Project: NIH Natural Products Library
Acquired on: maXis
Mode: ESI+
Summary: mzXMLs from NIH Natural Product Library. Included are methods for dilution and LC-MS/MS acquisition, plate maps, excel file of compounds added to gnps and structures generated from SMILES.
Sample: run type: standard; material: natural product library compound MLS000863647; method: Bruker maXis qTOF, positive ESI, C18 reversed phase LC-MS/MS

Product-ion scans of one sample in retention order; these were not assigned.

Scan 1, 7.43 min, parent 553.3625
# >60%
301.2072 / 550.6324
# 25-60%
141.0737 / 148.0803 / 156.1011 / 190.1239 / 195.0959 / 200.1094 / 247.9777 / 268.9904 / 298.3386 / 299.3433 / 372.6899 / 399.2040 / 504.3177 / 551.3126 / 551.3492 / 551.4146 / 551.6230
# 5-25%
192.1353 / 304.3017 / 524.2759

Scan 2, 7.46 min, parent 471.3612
# >60%
100.9532 / 172.1133 / 185.1350 / 250.0632 / 251.2165 / 284.2627 / 301.1954 / 383.8146 / 425.3065 / 460.3685 / 469.4644
# 25-60%
215.8358 / 276.1205 / 299.7981 / 398.8224 / 401.1072
# 5-25%
217.9345 / 401.3743

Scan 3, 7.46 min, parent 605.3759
# >60%
537.3930
# 25-60%
538.3897 / 603.4382
# 5-25%
180.9478 / 201.1413 / 234.9583 / 274.1530 / 326.2336 / 342.3495 / 369.2159 / 372.3020 / 409.2519 / 444.1287 / 469.2334 / 517.3674 / 537.4829 / 539.3849 / 570.3486 / 585.4243 / 601.3163 / 603.4060 / 603.4241

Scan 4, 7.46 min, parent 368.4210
# >60%
116.0794 / 184.8967 / 229.8639
# 25-60%
171.8968 / 193.1907 / 211.2695 / 287.0648 / 287.6924 / 324.3275 / 365.7755

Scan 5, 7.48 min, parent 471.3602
# >60%
471.3665
# 5-25%
108.8843 / 116.0537 / 118.0498 / 250.0791 / 277.0508 / 285.8186 / 362.1873 / 420.1628 / 469.3112 / 469.4017

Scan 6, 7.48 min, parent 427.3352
# >60%
427.3393
# 5-25%
184.8860 / 193.0884 / 202.0428 / 240.0932 / 255.1213 / 257.2493 / 300.2187 / 308.0980 / 323.2782 / 370.8749 / 394.0592 / 424.5025 / 425.3148
# <5%
276.9514 / 311.3099 / 386.1970 / 415.3625 / 423.1135

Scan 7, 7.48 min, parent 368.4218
# >60%
368.4212
# 5-25%
223.0621 / 229.0319 / 267.0127 / 268.2663 / 331.9420 / 334.3614 / 353.2696 / 366.8155
# <5%
324.3455

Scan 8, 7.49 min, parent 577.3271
# >60%
240.9574 / 242.9638 / 411.1547 / 577.3343
# 25-60%
107.9641 / 143.0165 / 168.9354 / 170.9327 / 186.9403 / 188.9348 / 241.9688 / 243.9698 / 258.8895 / 264.1390 / 274.1398 / 336.9357 / 349.2075 / 409.1642 / 410.1370 / 423.3796 / 449.3746 / 520.5187

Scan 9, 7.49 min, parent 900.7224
# >60%
175.1452 / 537.3958 / 538.4094
# 25-60%
109.9920 / 110.1110 / 123.1135 / 123.9386 / 127.0802 / 143.0254 / 156.1808 / 163.1537 / 181.1541 / 211.1638 / 214.1811 / 228.1990 / 280.8903 / 289.1832 / 348.3043 / 384.2282 / 385.1725 / 539.3858 / 578.5297

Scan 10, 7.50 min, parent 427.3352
# >60%
427.3409
# 5-25%
193.0636 / 220.9419 / 238.1298 / 311.2906 / 315.9451 / 324.3278 / 357.1447 / 368.2466 / 371.1550 / 371.2048 / 385.1614 / 387.1874 / 425.3385
# <5%
352.0251

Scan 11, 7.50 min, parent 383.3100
# >60%
208.1712 / 294.3235 / 381.2691
# 25-60%
95.0838 / 233.2957 / 313.3502 / 337.1734 / 345.9529
# 5-25%
156.1299 / 324.3242

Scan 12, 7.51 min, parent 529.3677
# >60%
143.0181
# 25-60%
95.1149 / 117.1390 / 144.0245 / 158.9866 / 264.9258 / 265.1234 / 474.4174 / 486.9582 / 495.2768 / 526.2881
# 5-25%
182.1172 / 223.1693 / 270.0395 / 287.2067 / 296.3586 / 299.1783 / 331.1629 / 341.3121 / 417.1332 / 427.3492 / 433.3029

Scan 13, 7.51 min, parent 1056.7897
# >60%
537.3978 / 538.4006
# 25-60%
539.3976
# 5-25%
540.3997
# <5%
541.3942

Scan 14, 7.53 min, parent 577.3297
# >60%
240.9572 / 242.9564 / 409.1427 / 575.3995
# 25-60%
120.0934 / 170.9248 / 172.1160 / 186.9483 / 213.9684 / 222.9520 / 233.1161 / 241.9655 / 334.3538 / 335.1841 / 410.1448 / 411.1503 / 464.2754 / 522.8640 / 546.3320 / 574.3965 / 575.3549 / 577.3303

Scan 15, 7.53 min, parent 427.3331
# >60%
427.3392
# 25-60%
109.0650 / 133.1023 / 149.9145 / 217.1124 / 252.1447 / 318.1205 / 347.2536 / 385.2273 / 387.2182 / 424.2029
# 5-25%
194.8901 / 225.0342 / 322.1267 / 367.2652

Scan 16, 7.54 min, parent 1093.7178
# >60%
577.3339
# 25-60%
240.9574 / 409.1464 / 411.1407 / 578.3421 / 579.3289 / 580.3306
# 5-25%
123.1244 / 135.0058 / 168.9477 / 242.9595 / 410.1494 / 412.1379 / 412.1647 / 413.1454 / 447.8946 / 537.3811 / 575.4074 / 577.1226 / 578.9745 / 581.3167 / 684.2704

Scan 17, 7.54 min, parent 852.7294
# >60%
537.3962
# 25-60%
143.0152 / 145.1019 / 188.9484 / 329.2182 / 338.3423 / 339.2846 / 340.2866 / 409.1228
# 5-25%
115.0267 / 116.9279 / 135.1284 / 144.0187 / 200.8618 / 226.2240 / 241.1427 / 247.9056 / 329.2430 / 337.1108 / 538.4010 / 543.3633 / 600.2136

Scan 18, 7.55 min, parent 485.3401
# >60%
485.3429
# 25-60%
225.1117 / 311.2287 / 370.2423 / 482.3479
# 5-25%
107.1281 / 116.0514 / 117.0591 / 129.9886 / 131.1645 / 166.0395 / 181.0280 / 259.9149 / 402.6549 / 439.3469 / 458.0563 / 482.2736 / 483.2619

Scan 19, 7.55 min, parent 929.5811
# >60%
116.0519 / 172.1171 / 415.1876 / 537.3935
# 25-60%
300.1478 / 415.3214 / 416.1874 / 538.3823 / 538.4180
# 5-25%
117.0581 / 173.1268 / 243.0719 / 246.2755 / 250.9009 / 376.9707 / 417.1710 / 419.2448 / 419.3456 / 421.2481 / 540.3962 / 669.3477 / 695.4097

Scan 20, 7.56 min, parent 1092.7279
# >60%
577.3322
# 25-60%
578.3411 / 579.3354
# 5-25%
127.0038 / 158.9939 / 192.2345 / 240.9581 / 241.9685 / 242.9414 / 244.9653 / 341.3851 / 380.7983 / 392.0660 / 398.2856 / 402.8946 / 409.1496 / 411.1479 / 435.3553 / 553.3555 / 578.1077 / 579.4532 / 580.3417

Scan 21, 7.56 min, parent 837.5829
# >60%
537.3887 / 837.5953
# 25-60%
155.0509 / 158.9663 / 167.9892 / 184.8873 / 191.0663 / 226.9520 / 252.8910 / 292.2335 / 299.0642 / 315.1136 / 318.9054 / 321.1129 / 325.1270 / 325.2095 / 331.1297 / 417.0959 / 431.9070 / 669.7443 / 801.3860 / 835.4963

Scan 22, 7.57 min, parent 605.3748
# >60%
537.4011
# 25-60%
538.4025 / 603.4348
# 5-25%
163.1442 / 184.8928 / 189.1185 / 198.9821 / 223.1395 / 231.0602 / 252.0849 / 282.2746 / 311.3170 / 369.2096 / 490.6588 / 498.4309 / 507.1423 / 511.9270 / 519.7154 / 531.3638 / 539.3931 / 543.3871 / 602.3958

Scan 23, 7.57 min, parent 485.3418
# >60%
485.3451
# 25-60%
131.9683 / 138.9237 / 330.1748 / 356.2349 / 483.3423
# 5-25%
116.0687 / 130.0842 / 325.1992 / 367.8264 / 401.0436 / 465.2370 / 483.3764

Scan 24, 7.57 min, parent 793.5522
# >60%
161.1446 / 216.9836 / 537.4015 / 538.3858 / 566.4295 / 576.3441 / 588.7956 / 686.7150
# 25-60%
143.0141 / 156.9504 / 277.1038 / 277.2132 / 284.1018 / 403.1789 / 450.2570 / 456.3590 / 488.2898 / 534.3766 / 539.3859 / 569.6029 / 711.4737 / 766.2845

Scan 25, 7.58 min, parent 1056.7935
# >60%
537.3950 / 538.3994
# 25-60%
539.3987
# 5-25%
540.3980
# <5%
541.3972

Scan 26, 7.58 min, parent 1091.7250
# >60%
577.3358
# 25-60%
579.3333
# 5-25%
175.0399 / 226.9556 / 240.9615 / 242.9623 / 243.9357 / 265.9585 / 330.7971 / 371.1740 / 390.7318 / 409.1471 / 410.1440 / 411.1380 / 416.0687 / 433.3152 / 533.6234 / 538.3926 / 576.4349 / 578.3409 / 580.3486 / 581.3302

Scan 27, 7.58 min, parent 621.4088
# >60%
240.9584 / 242.9609 / 577.3381 / 621.4177
# 25-60%
175.0900 / 239.0920 / 243.9699 / 260.0405 / 411.1461 / 537.4018 / 578.3359 / 579.3348 / 580.3491 / 619.4052
# 5-25%
149.8343 / 154.9669 / 168.9416 / 195.1822 / 235.1293 / 337.1148 / 360.1486 / 469.1259

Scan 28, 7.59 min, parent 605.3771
# >60%
537.3965
# 25-60%
538.3959
# 5-25%
125.1314 / 144.1782 / 180.9989 / 211.9936 / 234.9098 / 234.9617 / 250.2651 / 250.8573 / 263.1665 / 270.9366 / 306.1485 / 308.7275 / 310.3120 / 315.1639 / 437.3853 / 539.4079 / 587.7003 / 602.4722 / 603.3924 / 603.4312

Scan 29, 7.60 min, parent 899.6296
# >60%
537.3950 / 538.3972
# 5-25%
157.0453 / 205.1299 / 226.0449 / 228.1955 / 296.7430 / 383.1487 / 383.2266 / 384.1701 / 384.2481 / 385.1800 / 385.2378 / 387.3991 / 409.3813 / 472.4559 / 480.3884 / 526.4482 / 537.4836 / 538.4923 / 539.3927 / 540.4049

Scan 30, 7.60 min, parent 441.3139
# >60%
441.3204
# 25-60%
169.9325 / 174.1039 / 249.9220 / 371.1475 / 434.3063
# 5-25%
96.0860 / 142.9381 / 435.7758 / 438.3765 / 438.4890
# <5%
212.9583

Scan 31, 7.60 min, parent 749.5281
# >60%
709.3820 / 711.3907 / 747.5659
# 25-60%
135.0014 / 184.8835 / 190.2340 / 191.0750 / 254.9499 / 270.9726 / 276.0912 / 297.2812 / 331.1475 / 332.1091 / 387.1993 / 394.9452 / 435.3023 / 537.3965 / 537.5021 / 651.2959 / 710.3830 / 712.3909 / 746.7044

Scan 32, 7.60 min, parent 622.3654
# >60%
242.9574
# 25-60%
240.9595 / 411.1425 / 537.3971 / 538.4012 / 578.3466 / 579.3393 / 619.4427
# 5-25%
107.9656 / 127.0310 / 167.1137 / 188.9494 / 225.0018 / 242.9980 / 243.9639 / 280.1506 / 331.1016 / 560.3642 / 599.7321 / 620.3731 / 620.4204 / 620.7540

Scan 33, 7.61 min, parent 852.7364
# >60%
143.0165
# 25-60%
115.0295 / 161.0286 / 181.0900 / 243.9328 / 329.2143 / 331.2066 / 338.1464 / 338.3331 / 340.2101 / 353.0717 / 537.3862 / 538.3845
# 5-25%
144.0206 / 184.8889 / 202.8983 / 280.8406 / 291.8853 / 338.1129 / 339.3480 / 347.2246 / 807.9979

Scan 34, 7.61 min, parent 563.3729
# >60%
563.3765
# 25-60%
561.3983
# 5-25%
149.0655 / 183.1097 / 215.0590 / 233.0831 / 249.2145 / 250.0069 / 283.2807 / 311.2892 / 359.2204 / 370.2087 / 395.1627 / 423.2409 / 474.3656 / 475.8623 / 483.1362 / 489.3947 / 542.3905 / 545.8586 / 560.4019 / 561.3269

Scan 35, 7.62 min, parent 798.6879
# >60%
143.0166
# 25-60%
544.3791
# 5-25%
105.0007 / 129.9890 / 145.0134 / 283.0898 / 284.2953 / 329.0980 / 329.2097 / 339.1573 / 406.1500 / 409.2082 / 445.3423 / 459.7928 / 460.2751 / 461.7751 / 537.3914 / 538.4161 / 543.3800 / 571.3575 / 795.5316 / 796.4431

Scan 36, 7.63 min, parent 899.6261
# >60%
537.3963
# 25-60%
538.3990
# 5-25%
539.3953 / 540.3983
# <5%
143.0262 / 172.1137 / 184.8876 / 247.2578 / 250.9614 / 258.9410 / 358.7339 / 366.1910 / 383.4565 / 384.2298 / 385.2379 / 389.1796 / 398.2270 / 405.1358 / 459.2722 / 486.7740 / 537.2505 / 539.4623

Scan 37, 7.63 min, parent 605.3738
# >60%
537.3962
# 25-60%
538.4109
# 5-25%
165.0924 / 195.9422 / 220.8622 / 222.8663 / 258.9058 / 282.2766 / 299.0993 / 323.2607 / 325.3108 / 428.2057 / 477.2701 / 538.3284 / 539.3885 / 540.4269 / 558.4906 / 566.8375 / 572.6904 / 574.8500 / 603.3683 / 603.4111

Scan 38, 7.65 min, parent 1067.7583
# >60%
553.3686
# 25-60%
537.3953 / 551.4119 / 554.3780 / 555.3736
# 5-25%
150.9398 / 193.0220 / 218.7668 / 226.9432 / 251.8857 / 264.1551 / 329.2494 / 447.3095 / 491.4612 / 507.3123 / 538.3877 / 548.8519 / 549.3416 / 550.2376 / 553.2429 / 556.2767 / 901.5903

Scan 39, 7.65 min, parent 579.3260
# >60%
240.9620
# 25-60%
241.9656 / 242.9586 / 409.1477 / 411.1522 / 557.3146 / 577.3401 / 577.3747
# 5-25%
170.9342 / 222.9415 / 222.9997 / 296.2933 / 410.1461 / 412.1493 / 453.1035 / 469.2464 / 532.4422 / 543.6466 / 560.5283 / 576.3821 / 577.3326 / 579.3179

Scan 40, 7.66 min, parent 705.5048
# >60%
155.0634 / 479.2629 / 480.2632 / 481.1645 / 508.6985 / 537.3966 / 598.8932 / 703.5071
# 25-60%
103.9363 / 189.0470 / 199.0972 / 242.9263 / 270.9886 / 281.2673 / 394.2014 / 449.3112 / 539.3856 / 553.9227 / 591.3858 / 592.4027 / 703.4459 / 703.5852

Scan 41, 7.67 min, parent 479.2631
# >60%
479.2612
# 25-60%
157.0923 / 209.0591 / 253.1886 / 276.0343 / 291.1136
# 5-25%
141.1539 / 145.0179 / 162.1768 / 172.1107 / 204.0874 / 209.1166 / 287.3513 / 333.2519 / 377.3031 / 399.2952 / 406.1490 / 412.3011 / 416.4985 / 475.1668 / 477.2972 / 477.3559

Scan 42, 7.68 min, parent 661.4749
# >60%
146.0527 / 148.0197 / 174.0090 / 177.1076 / 184.8947 / 185.8911 / 215.9847 / 221.0037 / 235.0038 / 237.1383 / 309.1920 / 309.2831 / 332.2172 / 353.2542 / 362.3876 / 381.2801 / 464.0479 / 537.3968 / 551.2833 / 594.0075 / 623.1955 / 658.9561

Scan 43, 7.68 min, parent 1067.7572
# >60%
551.4144 / 553.3694
# 25-60%
537.3949 / 554.3705 / 555.3678
# 5-25%
185.0779 / 227.9665 / 236.9943 / 265.9662 / 284.9037 / 337.2057 / 381.3461 / 441.9832 / 460.2655 / 475.8134 / 524.8453 / 540.3748 / 552.3901 / 553.2384 / 553.4366 / 559.5339 / 731.8590

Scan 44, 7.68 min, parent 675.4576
# >60%
675.4637
# 25-60%
537.3973
# 5-25%
128.9537 / 129.9841 / 158.9362 / 158.9651 / 161.0231 / 185.8884 / 220.9948 / 229.0948 / 243.1557 / 247.1289 / 279.1847 / 338.3543 / 525.3333 / 537.2853 / 538.3932 / 539.9076 / 540.4210 / 541.4070 / 615.3897 / 673.5974

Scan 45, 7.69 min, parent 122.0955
# >60%
106.0678 / 107.0719 / 122.0931
# 25-60%
105.0720 / 108.0717
# 5-25%
107.1220

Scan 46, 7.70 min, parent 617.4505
# >60%
240.9578
# 25-60%
108.9134 / 409.1519 / 411.1521 / 577.3373 / 579.3260
# 5-25%
170.9410 / 186.9267 / 192.9613 / 193.0912 / 199.0945 / 204.9616 / 222.9535 / 237.0161 / 242.9576 / 248.0312 / 291.0715 / 326.8667 / 391.1213 / 537.3955 / 578.3267 / 615.5535

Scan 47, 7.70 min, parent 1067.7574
# >60%
553.3657
# 25-60%
549.3456 / 551.3550 / 555.3718
# 5-25%
216.9221 / 307.8954 / 339.1643 / 352.8022 / 512.8821 / 520.9821 / 537.3995 / 538.3859 / 538.4184 / 539.3859 / 548.3673 / 550.3309 / 551.4261 / 552.3735 / 556.3957 / 558.4008 / 708.4985 / 1004.7783

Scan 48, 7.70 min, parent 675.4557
# >60%
537.3903 / 538.3969 / 675.4603
# 5-25%
131.1122 / 161.0865 / 184.1020 / 241.2542 / 271.1460 / 314.3832 / 342.1435 / 371.2392 / 386.1887 / 494.7098 / 538.2494 / 539.3942 / 541.2503 / 549.3325 / 602.1320 / 629.4575 / 634.3305 / 673.0922 / 673.3969

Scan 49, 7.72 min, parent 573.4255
# >60%
573.4334
# 5-25%
112.0430 / 133.0864 / 168.9401 / 180.9479 / 187.0846 / 223.1038 / 240.9628 / 251.0904 / 312.3116 / 347.2280 / 372.1601 / 373.1629 / 379.2430 / 409.1474 / 488.3249 / 498.9198 / 529.0356 / 539.3350 / 543.3611 / 559.5771 / 571.8471

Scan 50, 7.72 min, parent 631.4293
# >60%
631.4380
# 5-25%
184.8941 / 199.9463 / 209.0791 / 225.0403 / 251.0914 / 260.8981 / 262.9016 / 269.0932 / 293.1635 / 300.0670 / 325.1597 / 347.1427 / 409.1514 / 500.5838 / 573.3807 / 575.3529 / 585.4101 / 613.8215 / 617.3226 / 628.8984 / 629.4974

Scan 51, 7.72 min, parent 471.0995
# >60%
116.0525 / 172.1153
# 5-25%
101.8853 / 116.0194 / 128.1392 / 129.9866 / 164.9260 / 172.1997 / 173.1124 / 196.1399 / 200.8592 / 261.1554 / 296.0023 / 312.8253 / 352.1296 / 353.2734 / 408.2501 / 433.1784 / 454.4477 / 454.4943 / 469.3846
# <5%
161.0031

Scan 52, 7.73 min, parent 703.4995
# >60%
226.9553
# 25-60%
130.1545 / 144.9246 / 158.9565 / 165.0513 / 253.8893 / 263.1985 / 298.8925 / 349.1257 / 371.1548 / 405.1923 / 495.2855 / 537.3734 / 538.4021 / 591.3907 / 592.4087 / 636.4025 / 643.4360 / 699.9789 / 700.0146 / 700.4653 / 701.4284

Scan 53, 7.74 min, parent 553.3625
# >60%
551.6332
# 25-60%
134.0661 / 179.0371 / 196.1089 / 200.8589 / 225.0878 / 252.1003 / 463.1009 / 550.3398 / 550.6124 / 551.3657
# 5-25%
226.0852 / 252.9575 / 277.1134 / 282.1456 / 284.2691 / 296.3444 / 298.3425 / 348.2184 / 379.1882 / 438.2671 / 491.3132

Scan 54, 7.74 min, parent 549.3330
# >60%
151.0713 / 161.0579 / 189.0551 / 225.0789
# 25-60%
133.0609 / 145.9445 / 163.0753 / 165.0536 / 179.0720 / 180.0759 / 197.0745 / 207.0647 / 212.9069 / 263.1336 / 299.3499 / 305.1422 / 347.2238 / 411.9415 / 437.2208 / 489.3255 / 499.3816 / 547.3845

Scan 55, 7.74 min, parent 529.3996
# >60%
529.4050
# 25-60%
143.0176
# 5-25%
115.0195 / 123.1199 / 124.1290 / 133.9855 / 140.1475 / 161.0284 / 161.0545 / 185.0806 / 188.0196 / 225.0805 / 252.8720 / 254.8762 / 255.1178 / 291.1594 / 315.6792 / 425.3225 / 452.1376 / 481.3213 / 497.3200 / 527.3704

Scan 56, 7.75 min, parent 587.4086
# >60%
587.4120
# 5-25%
141.0523 / 199.1700 / 207.0209 / 223.1243 / 226.9520 / 237.1414 / 269.9409 / 303.8364 / 351.8789 / 387.1005 / 396.4131 / 407.6626 / 519.2627 / 519.2928 / 542.9410 / 562.2915 / 573.3751 / 584.6246 / 585.3419 / 585.4382 / 585.5104

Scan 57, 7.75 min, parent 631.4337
# >60%
631.4278
# 25-60%
107.0519 / 222.1206 / 240.2286 / 262.1355 / 308.1622 / 319.8373 / 392.2395 / 564.3828 / 572.3944 / 616.4714 / 629.3618 / 629.4467
# 5-25%
252.1003 / 263.1497 / 320.7563 / 329.2347 / 391.1956 / 459.2797 / 461.2866 / 498.3813 / 575.4263

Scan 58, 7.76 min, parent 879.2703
# >60%
471.1076
# 25-60%
172.1163 / 473.1040
# 5-25%
116.0528 / 173.1197 / 286.0366 / 472.1094 / 474.1051 / 475.0999
# <5%
128.1423 / 268.0250 / 288.0337 / 395.1660

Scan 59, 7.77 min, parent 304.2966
# >60%
212.2382 / 304.2964
# 25-60%
102.9184 / 108.1130 / 124.9665 / 162.9408 / 194.9235 / 273.1026 / 287.1490 / 295.0372
# 5-25%
199.1098 / 203.9596 / 285.7982

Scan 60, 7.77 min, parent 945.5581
# >60%
537.3956
# 5-25%
168.0900 / 172.1122 / 226.9520 / 227.0741 / 228.0821 / 229.0837 / 267.1459 / 280.1401 / 294.9481 / 427.2583 / 431.1684 / 454.8081 / 495.8079 / 536.8923 / 537.4677 / 538.3946 / 539.4104 / 540.3952 / 703.5164 / 831.6169 / 943.7086

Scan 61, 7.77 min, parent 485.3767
# >60%
485.3804
# 5-25%
129.0555 / 137.9798 / 142.9307 / 164.9310 / 165.0461 / 195.1375 / 214.1053 / 215.1404 / 243.2025 / 297.1743 / 303.2956 / 309.6754 / 315.8669 / 319.1474 / 377.3575 / 447.2841 / 479.9820 / 481.9986 / 482.2914 / 482.3526 / 483.3562

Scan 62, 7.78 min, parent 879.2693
# >60%
471.1068
# 25-60%
172.1164 / 473.1013
# 5-25%
116.0518 / 128.1454 / 173.1187 / 286.0385 / 472.1123 / 474.1034 / 475.0932
# <5%
118.0527 / 174.1165 / 226.9550 / 268.0287 / 270.0279 / 287.0386 / 288.0378 / 427.2214 / 471.5602 / 476.0919 / 537.3918 / 538.3972

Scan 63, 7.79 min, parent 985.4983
# >60%
172.1169 / 471.1052 / 473.1042
# 25-60%
116.0533 / 472.1059
# 5-25%
118.0481 / 128.1347 / 154.1503 / 173.1208 / 226.9591 / 264.9288 / 268.0316 / 270.0309 / 286.0363 / 289.0336 / 346.7756 / 352.8170 / 470.3810 / 475.0973 / 476.1115 / 537.4056 / 538.4000
